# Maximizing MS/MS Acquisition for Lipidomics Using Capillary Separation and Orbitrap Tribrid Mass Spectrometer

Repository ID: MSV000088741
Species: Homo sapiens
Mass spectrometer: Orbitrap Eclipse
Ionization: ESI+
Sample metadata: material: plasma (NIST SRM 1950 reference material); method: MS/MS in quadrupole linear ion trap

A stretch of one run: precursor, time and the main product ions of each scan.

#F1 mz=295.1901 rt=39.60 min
dominant (above 50% of base peak): m/z 226.1021
intermediate (10-50%): m/z 227.9691, 226.9450, 225.0400, 91.9880, 91.0120, 87.0120, 73.0810, 56.9461
minor (below 10%): m/z 73.9380, 59.0160, 58.0870

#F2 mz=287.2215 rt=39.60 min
dominant (above 50% of base peak): m/z 269.1830, 111.0930, 99.0360, 69.0170
intermediate (10-50%): m/z 227.1551, 184.9790, 161.1990, 135.1421, 133.0131, 129.1231, 125.0471, 117.0681, 107.0770, 104.9571, 85.0661, 83.0670, 62.9090, 57.0090

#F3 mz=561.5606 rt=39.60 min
dominant (above 50% of base peak): m/z 135.0870, 97.0560, 95.0340, 81.0520, 69.0561
intermediate (10-50%): m/z 543.4370, 265.1100, 247.2760, 237.0260, 149.1020, 139.0510, 123.0601, 121.0730, 111.1401, 109.0380, 85.1050, 83.0240, 71.0301

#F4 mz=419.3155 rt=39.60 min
dominant (above 50% of base peak): m/z 172.0860, 171.1411, 149.9621, 148.9750, 71.0190
intermediate (10-50%): m/z 403.2320, 360.9550, 150.9970, 123.0930, 121.1101, 94.9970, 85.0490, 81.0400, 66.9991, 56.9051
minor (below 10%): m/z 319.0720, 164.9230, 132.8311

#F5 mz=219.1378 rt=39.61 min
dominant (above 50% of base peak): m/z 100.0650
intermediate (10-50%): m/z 174.0640, 156.0560, 154.9550, 111.9590, 110.9671, 101.0190, 83.9310, 54.9541
minor (below 10%): m/z 175.9510, 160.0770, 134.0990, 130.0831, 129.0641, 102.0550, 94.9490, 82.9560, 55.9750

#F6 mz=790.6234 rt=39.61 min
dominant (above 50% of base peak): m/z 184.0220
intermediate (10-50%): m/z 184.9281
minor (below 10%): m/z 731.5041, 607.5770, 186.0331, 86.0410

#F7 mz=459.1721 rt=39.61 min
dominant (above 50% of base peak): m/z 383.3061, 225.0930, 159.0180
intermediate (10-50%): m/z 299.9100, 299.2820, 298.8281, 281.0740, 240.1140, 239.0941, 226.1060, 222.0310, 220.9430, 167.9261, 167.0131, 150.0250, 149.0670, 91.0441, 73.0630

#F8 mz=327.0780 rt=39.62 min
dominant (above 50% of base peak): m/z 239.1490, 221.0551
intermediate (10-50%): m/z 224.9040, 98.9661, 91.0220, 73.0610
minor (below 10%): m/z 310.0410, 265.3061, 253.7831, 234.0051, 71.0191, 56.9950

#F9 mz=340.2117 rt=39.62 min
dominant (above 50% of base peak): m/z 340.2110
intermediate (10-50%): m/z 284.1110, 277.1290, 267.1600, 249.1450, 227.1421, 221.0650, 213.1540, 210.0700, 182.1320, 165.0550, 149.0981, 111.0370, 100.0920, 83.0110, 69.0880
minor (below 10%): m/z 283.2201, 55.0230

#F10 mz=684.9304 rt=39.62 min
dominant (above 50% of base peak): m/z 430.0060, 360.0561, 359.0690
intermediate (10-50%): m/z 621.1920, 620.8300, 553.0780, 518.7810, 476.9860, 429.0560, 411.2920, 356.6971, 356.0061, 355.1880, 354.7241, 342.0030, 341.3201, 285.2100, 90.9901

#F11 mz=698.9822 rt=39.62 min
dominant (above 50% of base peak): m/z 295.2160, 239.1131, 225.0400, 221.0320
intermediate (10-50%): m/z 634.9740, 556.9020, 515.0650, 370.1501, 369.1781, 355.8641, 300.0050, 298.8920, 296.0681, 240.1510, 226.0800, 221.8790, 167.0190, 148.9830

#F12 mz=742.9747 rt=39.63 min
dominant (above 50% of base peak): m/z 619.9020, 537.9710, 510.8460, 495.8240, 453.7400, 184.0010
intermediate (10-50%): m/z 578.1770, 536.9140, 524.8580, 513.8511, 509.9640, 496.2480, 482.8140, 469.0421, 426.9150, 412.0811, 411.6860, 383.9630

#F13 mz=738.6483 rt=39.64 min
dominant (above 50% of base peak): m/z 184.0721
intermediate (10-50%): m/z 185.0020

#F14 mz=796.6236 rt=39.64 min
dominant (above 50% of base peak): m/z 184.0550
intermediate (10-50%): m/z 185.0070
minor (below 10%): m/z 614.5570, 86.0660

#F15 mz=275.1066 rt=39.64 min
dominant (above 50% of base peak): m/z 105.0810
intermediate (10-50%): m/z 257.2240, 201.1080, 197.1340, 149.1490, 135.0690, 123.0780, 109.1250, 71.0660
minor (below 10%): m/z 175.1090, 161.1180, 147.0691, 133.0630, 111.1131, 107.0560, 95.1080, 93.0831, 56.9370

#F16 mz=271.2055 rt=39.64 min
dominant (above 50% of base peak): m/z 228.9751, 142.0440, 87.9761
intermediate (10-50%): m/z 211.1820, 149.1861, 147.1380, 130.0291, 123.1400, 109.0140, 99.0650, 96.9850, 95.0611, 84.9920, 83.0450, 81.0610, 71.0390, 68.8930, 56.9660

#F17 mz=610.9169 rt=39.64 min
dominant (above 50% of base peak): m/z 510.9230, 356.1960, 355.8600, 355.3270, 354.9570
intermediate (10-50%): m/z 472.9091, 468.8781, 441.7850, 426.8680, 357.2030, 356.7830, 299.2270, 298.8970, 284.9400, 281.0080, 239.0500, 221.0480, 91.0410

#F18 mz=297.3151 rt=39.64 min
dominant (above 50% of base peak): m/z 226.9720, 54.9180
intermediate (10-50%): m/z 282.8620, 225.9780, 224.9751, 139.0680, 133.0130, 121.0411, 111.0310, 97.0360, 95.0450, 90.9630, 83.0340, 81.0551, 73.0020, 71.0320, 69.0530, 56.9611

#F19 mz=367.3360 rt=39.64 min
dominant (above 50% of base peak): m/z 197.0790
intermediate (10-50%): m/z 59.0391, 57.0070
minor (below 10%): m/z 244.0480, 241.0140, 217.1150, 173.1530, 161.1100, 159.0961, 147.0721, 135.0770, 109.0940, 97.0590, 95.1310, 81.0900, 69.0131

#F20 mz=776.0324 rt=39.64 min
dominant (above 50% of base peak): m/z 716.0140, 605.9841, 578.9660, 542.9230, 514.9130, 510.9640, 468.9330, 426.8940, 384.7490
intermediate (10-50%): m/z 591.9840, 564.8361, 552.9951, 526.9241, 483.8750, 442.8621, 441.8810, 399.8660, 356.7720

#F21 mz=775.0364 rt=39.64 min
dominant (above 50% of base peak): m/z 541.8920, 510.0310, 425.8271
intermediate (10-50%): m/z 715.0140, 604.9830, 590.9500, 577.9410, 563.7850, 552.0050, 525.9821, 513.8200, 482.8950, 467.8661, 440.8311, 399.8360, 355.7810, 315.3700, 314.3160

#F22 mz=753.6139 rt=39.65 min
dominant (above 50% of base peak): m/z 184.0370
intermediate (10-50%): m/z 570.5470, 185.0650
minor (below 10%): m/z 186.0161

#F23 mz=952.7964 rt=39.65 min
dominant (above 50% of base peak): m/z 952.7841
intermediate (10-50%): m/z 601.6700, 100.0961
minor (below 10%): m/z 845.8750, 782.6320, 745.6960, 723.5641, 693.7520, 691.2640, 670.4270, 666.7560, 648.5640, 623.7421, 599.4261, 580.9230, 184.2090, 148.8211, 94.9970

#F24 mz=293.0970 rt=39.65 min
dominant (above 50% of base peak): m/z 122.9910, 101.0390
intermediate (10-50%): m/z 237.0090, 209.1901, 149.0020, 58.9520, 57.0040
minor (below 10%): m/z 275.0121, 257.1330, 219.1171, 197.0240, 191.0711, 167.0750, 152.8810, 135.1170, 132.9810, 95.0560, 83.0860

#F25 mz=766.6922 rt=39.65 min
dominant (above 50% of base peak): m/z 184.0740
intermediate (10-50%): m/z 495.6690, 493.4890
minor (below 10%): m/z 707.5140, 577.6380, 526.3591, 521.4720, 493.1641, 467.2250, 109.0840, 86.0960

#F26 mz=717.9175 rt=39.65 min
dominant (above 50% of base peak): m/z 608.0530, 580.9191, 512.8820, 470.8360, 428.7660, 386.7860
intermediate (10-50%): m/z 594.0261, 566.8411, 566.0360, 544.9921, 523.8730, 516.7960, 495.8701, 485.7220, 469.9070, 443.7801, 401.7920, 358.8670

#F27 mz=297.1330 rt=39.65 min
dominant (above 50% of base peak): m/z 227.0211, 54.9560
intermediate (10-50%): m/z 283.0431, 281.1440, 279.1610, 228.9441, 225.9650, 225.1180, 97.1000, 95.0141, 93.0630, 91.0690, 81.0250, 74.9731, 72.9491, 70.9380, 69.0420, 56.9560

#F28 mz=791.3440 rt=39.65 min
dominant (above 50% of base peak): m/z 184.0240
intermediate (10-50%): m/z 651.5941, 577.8071, 577.4700, 575.6251, 551.4410, 547.4230, 521.4520, 519.4320, 495.4071, 315.3800, 315.0650, 314.3360, 121.1500
minor (below 10%): m/z 775.3380, 549.5461, 521.8150, 123.1491

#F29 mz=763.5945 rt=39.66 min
dominant (above 50% of base peak): m/z 184.0661
intermediate (10-50%): m/z 186.1650, 185.0560
minor (below 10%): m/z 86.1050

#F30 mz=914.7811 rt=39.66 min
dominant (above 50% of base peak): m/z 603.6121
intermediate (10-50%): m/z 88.0370
minor (below 10%): m/z 646.6220, 615.5030, 601.7920, 526.7840, 339.3651, 292.3241, 217.0450, 174.9960, 121.0160, 109.1020, 81.0520

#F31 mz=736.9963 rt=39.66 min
dominant (above 50% of base peak): m/z 658.9811, 619.8560, 552.8950, 510.9921
intermediate (10-50%): m/z 613.3630, 582.0570, 571.6761, 525.9590, 514.6221, 513.0760, 469.7960, 426.7820, 418.9470, 414.7281, 412.4060, 399.0500, 387.8830, 386.7291

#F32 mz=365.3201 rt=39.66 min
dominant (above 50% of base peak): m/z 159.0251, 157.0670
intermediate (10-50%): m/z 347.3570, 319.3271, 225.1681, 197.1670, 193.0111, 150.9620, 133.0890, 121.0930, 109.1021, 95.0061, 83.0650, 81.0250, 58.9180, 56.9240
minor (below 10%): m/z 137.1020, 69.0690

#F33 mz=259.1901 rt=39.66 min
dominant (above 50% of base peak): m/z 217.1140, 129.0431, 123.0690, 99.1010
intermediate (10-50%): m/z 241.1991, 231.1560, 215.1640, 203.0550, 199.1250, 161.1181, 147.0110, 111.0490, 101.0410, 95.0961, 81.0490, 73.0270, 58.8890, 55.0030

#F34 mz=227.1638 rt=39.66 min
dominant (above 50% of base peak): m/z 83.0810, 55.0430
intermediate (10-50%): m/z 72.9911

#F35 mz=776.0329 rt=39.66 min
dominant (above 50% of base peak): m/z 717.9910, 580.9380, 544.9520, 516.7811, 512.8961
intermediate (10-50%): m/z 607.9531, 593.9050, 554.9321, 528.9670, 485.8930, 470.8521, 443.8420, 429.1161, 428.7370, 427.8100, 401.7880, 386.7491, 358.7980

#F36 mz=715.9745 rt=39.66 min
dominant (above 50% of base peak): m/z 578.9191, 510.9630, 468.9110, 426.8760, 384.8060
intermediate (10-50%): m/z 605.9830, 592.0170, 564.8630, 563.9691, 542.8370, 536.8691, 514.9160, 483.8410, 441.7810, 425.8550, 400.7890, 399.7800, 356.7640

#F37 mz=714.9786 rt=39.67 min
dominant (above 50% of base peak): m/z 604.9921, 577.9240, 509.8760, 467.8831, 425.8260, 383.7401
intermediate (10-50%): m/z 590.9540, 563.8651, 562.9300, 541.9080, 513.8651, 508.7300, 494.8830, 482.8710, 466.9150, 440.7820, 399.8080, 398.7950

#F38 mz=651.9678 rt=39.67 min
dominant (above 50% of base peak): m/z 551.9930, 509.9040, 467.8361, 425.8610
intermediate (10-50%): m/z 633.6061, 583.8820, 556.8000, 525.2380, 524.8860, 482.8000, 440.7480, 398.6850, 384.1610, 265.3311, 264.2121
minor (below 10%): m/z 551.4871, 483.7701, 483.1430

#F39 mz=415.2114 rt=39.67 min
dominant (above 50% of base peak): m/z 120.0780
intermediate (10-50%): m/z 128.9481
minor (below 10%): m/z 345.9850, 255.1800, 216.1500, 204.9350, 202.0770, 146.8900, 133.0530, 123.0340, 111.0810, 102.0310, 92.0060, 91.0401, 74.0840, 73.0520

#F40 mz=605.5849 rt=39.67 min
dominant (above 50% of base peak): m/z 570.5311, 346.4271, 299.2631
intermediate (10-50%): m/z 563.9210, 521.8000, 430.7001, 225.1140, 123.1201, 97.0301, 83.0620, 70.9530
minor (below 10%): m/z 571.0960, 476.2010, 457.7370, 387.7630, 265.1360, 95.0770, 85.1001

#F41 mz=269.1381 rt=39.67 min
dominant (above 50% of base peak): m/z 99.9970, 99.0040
intermediate (10-50%): m/z 227.8441, 158.1640, 88.0510, 70.9900, 69.0830, 57.0450, 54.9610
minor (below 10%): m/z 228.2500, 214.1650, 84.9411, 82.9840, 82.0370

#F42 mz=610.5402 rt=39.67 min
dominant (above 50% of base peak): m/z 355.1041
intermediate (10-50%): m/z 575.5670, 426.6540, 337.1000, 313.3820, 311.1591, 299.1671, 285.0640, 239.1050, 72.9771
minor (below 10%): m/z 511.2961, 498.6700, 497.4210, 418.8310, 401.1181, 264.0070, 221.0140, 97.0951

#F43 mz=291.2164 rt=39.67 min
dominant (above 50% of base peak): m/z 121.0571
intermediate (10-50%): m/z 273.1260, 249.2710, 247.0151, 245.1541, 231.1580, 212.8891, 197.0610, 179.1610, 151.0771, 135.0230, 123.0611, 104.9811, 100.9860, 95.0670, 84.9860, 81.0761, 58.9640

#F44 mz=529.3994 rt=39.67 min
dominant (above 50% of base peak): m/z 184.1201, 104.0130
intermediate (10-50%): m/z 511.3091, 103.0910, 86.0871, 85.0831
minor (below 10%): m/z 511.7830, 258.0270, 84.0880

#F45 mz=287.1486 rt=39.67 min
dominant (above 50% of base peak): m/z 99.0240
intermediate (10-50%): m/z 269.1050, 162.9360, 123.1180, 117.0870, 111.0760, 109.0811, 81.0540, 72.9880, 68.9971, 56.9210, 55.0070
minor (below 10%): m/z 227.1180, 217.0221, 161.0280, 95.0530, 85.0990, 62.9440

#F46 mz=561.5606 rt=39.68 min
dominant (above 50% of base peak): m/z 544.5220, 520.7631, 237.1290, 219.2740, 191.0630, 149.1120, 111.0840, 109.0980, 97.0410, 83.0140, 81.0501, 69.0180
intermediate (10-50%): m/z 535.3781, 220.1130, 137.1500, 135.1710, 121.1601, 112.0641

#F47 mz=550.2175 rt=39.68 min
dominant (above 50% of base peak): m/z 426.7780, 384.7700
intermediate (10-50%): m/z 510.8120, 468.9650, 356.8000
minor (below 10%): m/z 511.1610, 497.2751, 372.1020, 241.0090, 240.0200, 239.0600, 226.0530, 223.0630, 222.0370

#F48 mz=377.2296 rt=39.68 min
dominant (above 50% of base peak): m/z 336.2330
intermediate (10-50%): m/z 322.0871, 179.0601, 149.9360, 135.0260, 129.0510, 104.8950, 102.0920, 99.0890, 95.1240, 88.0120
minor (below 10%): m/z 335.7940, 334.9690, 317.9441, 300.0900, 196.0060, 194.2390, 184.8650

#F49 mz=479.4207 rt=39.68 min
dominant (above 50% of base peak): m/z 142.0200
intermediate (10-50%): m/z 372.1150, 227.1471, 224.9530, 148.9560, 88.0930
minor (below 10%): m/z 370.9741, 301.0481, 300.0310, 242.1750, 241.0960, 224.1110, 223.1250, 222.1601, 166.8861, 123.1181, 83.0461, 81.0630

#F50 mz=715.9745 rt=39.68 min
dominant (above 50% of base peak): m/z 607.0021, 579.8771, 511.9070, 427.7860, 385.8300
intermediate (10-50%): m/z 565.9091, 564.8790, 543.9510, 515.8460, 484.9330, 470.1240, 469.7000, 468.7650, 442.9050, 426.7440, 400.7520, 384.7640, 357.7380

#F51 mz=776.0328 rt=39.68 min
dominant (above 50% of base peak): m/z 718.9900, 609.0530, 581.9530, 545.8860, 529.9130, 517.8350, 513.8200, 513.0120
intermediate (10-50%): m/z 594.9170, 568.0870, 517.0320, 486.8120, 485.9341, 471.8890, 470.9520, 429.7720, 428.9961, 386.7841

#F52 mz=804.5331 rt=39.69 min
dominant (above 50% of base peak): m/z 745.5530, 621.5510
intermediate (10-50%): m/z 607.4020, 599.5320, 551.2830, 184.0251, 146.9131, 86.0991
minor (below 10%): m/z 663.5851, 495.2761, 313.3631

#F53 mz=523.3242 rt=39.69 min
dominant (above 50% of base peak): m/z 505.3300, 463.3390, 184.0010, 80.9800
intermediate (10-50%): m/z 508.5060, 487.7420, 462.9731, 271.2581, 185.0130, 150.9990, 137.1351, 109.1140, 105.1151, 85.0660, 83.0230, 70.9770, 67.0420, 56.9750

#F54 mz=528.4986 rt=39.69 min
dominant (above 50% of base peak): m/z 184.0771, 104.0630
intermediate (10-50%): m/z 511.4470, 103.1170, 102.1210
minor (below 10%): m/z 284.0481

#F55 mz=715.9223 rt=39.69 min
dominant (above 50% of base peak): m/z 578.8760, 510.8841, 468.9271, 426.7700, 384.7730
intermediate (10-50%): m/z 605.9551, 592.1400, 591.7811, 564.9600, 563.9470, 542.8970, 514.8240, 483.9610, 442.0400, 441.6870, 400.7340, 399.8200, 356.7880

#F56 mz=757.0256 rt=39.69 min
dominant (above 50% of base peak): m/z 552.0800, 355.6801, 184.0110
intermediate (10-50%): m/z 739.4680, 625.8151, 525.8030, 525.0750, 524.6721, 510.0480, 483.9111, 482.8080, 467.9810, 440.8340, 425.8441, 411.0351, 383.8000, 370.7761, 185.0641

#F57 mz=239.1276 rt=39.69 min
dominant (above 50% of base peak): m/z 221.0540
intermediate (10-50%): m/z 183.1940, 163.0770, 137.0980, 133.0170, 123.0331, 104.9621, 97.0580, 91.0960, 88.9250, 80.9780, 72.9790, 71.0100, 56.9341, 44.9391
minor (below 10%): m/z 121.0830, 119.1250, 58.9180

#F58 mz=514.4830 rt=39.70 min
dominant (above 50% of base peak): m/z 88.0710
intermediate (10-50%): m/z 426.7141, 384.7340, 356.7130
minor (below 10%): m/z 458.3911, 415.1660, 400.0741, 399.7060, 398.9950, 370.8120, 100.1060, 70.9730

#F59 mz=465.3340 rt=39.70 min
dominant (above 50% of base peak): m/z 465.3270, 432.1620, 362.0270
intermediate (10-50%): m/z 447.3961, 361.0651, 360.7421, 360.0521, 343.9850, 341.8880, 222.8490, 149.8680, 149.0651, 123.0170, 73.0500
minor (below 10%): m/z 344.9830, 155.1060, 91.0700, 74.0140

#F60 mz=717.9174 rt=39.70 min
dominant (above 50% of base peak): m/z 184.0090
intermediate (10-50%): m/z 660.0790, 609.9440, 568.6281, 568.0760, 528.0000, 526.7991, 525.8470, 525.5230, 518.7340, 514.8821, 512.1240, 469.6691, 431.0180, 430.6591, 428.8851, 412.6941, 213.0681

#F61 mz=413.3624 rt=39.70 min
dominant (above 50% of base peak): m/z 357.8451, 301.1241, 129.0090
intermediate (10-50%): m/z 395.3621, 394.9870, 355.9341, 354.6810, 267.0980, 188.9830, 185.1010, 147.0661, 115.0701, 111.0820, 101.1130, 85.0801, 80.9930, 59.0230, 56.8901

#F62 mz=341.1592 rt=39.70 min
dominant (above 50% of base peak): m/z 98.9910, 91.0791, 72.9641
intermediate (10-50%): m/z 326.0460, 307.0810, 102.0120, 100.1050, 92.0880, 83.0540, 73.9730, 69.0830, 56.9700, 54.9800
minor (below 10%): m/z 189.9001, 94.9551, 75.0921, 72.0380, 71.0290

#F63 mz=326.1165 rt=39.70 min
dominant (above 50% of base peak): m/z 241.9720, 58.9470
intermediate (10-50%): m/z 183.1090, 141.9421, 121.0240, 88.9050, 85.0780, 71.0230, 56.9770
minor (below 10%): m/z 309.2310, 284.1351, 269.8820, 266.0431, 239.9541, 156.8460, 152.0091, 117.0100, 61.9570

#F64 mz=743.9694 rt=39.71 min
dominant (above 50% of base peak): m/z 620.8830, 538.9000
intermediate (10-50%): m/z 702.0720, 578.8190, 525.9750, 512.0350, 511.7180, 496.8620, 483.8491, 470.0370, 454.7180, 427.7860, 412.7461, 400.6770, 384.7751, 184.0710
minor (below 10%): m/z 620.0731, 510.9010

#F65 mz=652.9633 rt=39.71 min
dominant (above 50% of base peak): m/z 554.0120, 511.9041, 469.8630
intermediate (10-50%): m/z 637.2880, 586.0181, 581.2800, 558.8701, 526.8721, 484.7361, 442.9120, 427.8600, 427.0020, 401.0780, 385.8460
minor (below 10%): m/z 485.1300, 384.9310, 357.8810, 357.3300

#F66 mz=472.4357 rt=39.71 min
dominant (above 50% of base peak): m/z 356.7610, 231.0840
intermediate (10-50%): m/z 437.0790, 402.7860, 385.2490, 374.9200, 360.9871, 359.8740, 226.9790, 213.1860, 185.1750, 104.9570, 102.0250, 100.9710, 85.1200, 73.9380, 72.0871, 56.9760

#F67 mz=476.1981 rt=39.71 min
dominant (above 50% of base peak): m/z 142.0840
intermediate (10-50%): m/z 372.1021, 355.9980, 302.2061, 301.1350, 300.1220, 298.1220, 284.9351, 241.0300, 240.0340, 228.0951, 225.9790, 225.0760, 224.2851, 223.1131, 167.1280, 123.1500, 88.0460

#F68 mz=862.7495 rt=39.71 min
dominant (above 50% of base peak): m/z 551.5051
intermediate (10-50%): m/z 777.6951, 594.5160, 552.0870, 549.4830, 313.3450, 264.2640, 184.0980, 131.8981
minor (below 10%): m/z 806.1100, 506.4051, 502.5660, 478.4010, 313.0150, 242.9770, 121.0050, 86.1221, 73.9281

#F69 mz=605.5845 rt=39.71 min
dominant (above 50% of base peak): m/z 571.6340, 347.2060
intermediate (10-50%): m/z 522.8290, 346.3650, 300.3380, 299.6790, 299.2780, 95.0451
minor (below 10%): m/z 565.0981, 550.4410, 535.8700, 516.2300, 488.3771, 481.1370, 272.2650, 266.2941, 202.1650, 81.0440

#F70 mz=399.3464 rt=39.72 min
dominant (above 50% of base peak): m/z 372.6870, 358.7000, 277.0840, 267.1331, 249.1510, 147.0611, 88.0721
intermediate (10-50%): m/z 356.7960, 356.4150, 311.2610, 295.0901, 239.1651, 221.0561, 199.0001, 165.1931, 151.1640, 128.9611, 71.0610

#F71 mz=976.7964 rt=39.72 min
dominant (above 50% of base peak): m/z 959.7740, 855.5960, 807.3740, 692.1810, 625.4980, 594.5500, 575.4161, 359.0050
intermediate (10-50%): m/z 898.9380, 722.8990, 703.4480, 640.6700, 622.9830, 621.1430, 521.2770, 387.6780, 246.1410, 112.9550

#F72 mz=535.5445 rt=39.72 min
dominant (above 50% of base peak): m/z 247.3130, 219.2000, 121.0631, 97.0460, 95.0410, 81.0530, 70.9790, 69.0551, 57.0370
intermediate (10-50%): m/z 493.7500, 265.1870, 251.2000, 237.2510, 149.0770, 135.0920, 123.1290, 109.0910, 85.0620

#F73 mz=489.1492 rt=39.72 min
dominant (above 50% of base peak): m/z 418.7970, 411.0421, 122.9900, 105.0330
intermediate (10-50%): m/z 471.3490, 419.2491, 400.9650, 377.2730, 328.1741, 281.1340, 245.1780, 202.0720, 177.1620, 149.0511, 132.9860, 120.0281, 119.0161, 74.0770

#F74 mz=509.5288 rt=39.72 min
dominant (above 50% of base peak): m/z 425.7100, 397.6700, 369.8220, 355.7170, 257.1681
intermediate (10-50%): m/z 482.0000, 467.8000, 426.1900, 383.9601, 383.2080, 285.2470, 123.1390, 109.1210, 95.1220, 85.0130, 82.9600, 81.0780, 71.0390
